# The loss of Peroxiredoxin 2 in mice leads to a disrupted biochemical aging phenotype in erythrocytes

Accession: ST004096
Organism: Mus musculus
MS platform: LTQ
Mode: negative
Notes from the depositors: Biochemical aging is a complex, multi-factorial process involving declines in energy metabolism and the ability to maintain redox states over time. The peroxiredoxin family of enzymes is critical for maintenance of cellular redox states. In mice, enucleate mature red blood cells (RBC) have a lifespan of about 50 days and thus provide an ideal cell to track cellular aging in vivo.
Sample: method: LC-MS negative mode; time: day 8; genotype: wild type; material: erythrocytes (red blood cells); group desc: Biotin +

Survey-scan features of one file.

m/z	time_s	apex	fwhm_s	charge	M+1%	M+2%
331.0	429	1.9e3	5	-	-	-
302.2	429	1.4e3	14	-	-	-
250.2	430	1.4e3	10	-	-	-
373.7	430	1.4e3	4	-	-	-
295.2	430	1.7e3	5	-	-	-
272.6	431	2.1e3	5	-	-	-
216.2	432	2.2e3	8	-	-	-
286.4	432	1.6e3	3	-	-	-
328.4	432	1.5e3	7	-	-	-
265.2	432	1.4e3	5	-	-	-
287.1	432	1.6e3	4	-	-	-
351.0	432	1.6e3	6	-	-	-
332.7	432	1.4e3	7	-	-	-
330.4	434	1.7e3	4	-	-	-
294.8	437	1.8e3	8	-	-	-
316.6	438	1.9e3	4	-	-	-
313.1	439	1.3e3	6	-	-	-
244.7	439	2.5e3	4	-	-	-
493.9	445	1.5e3	3	-	-	-
316.4	446	2.6e3	6	-	-	-
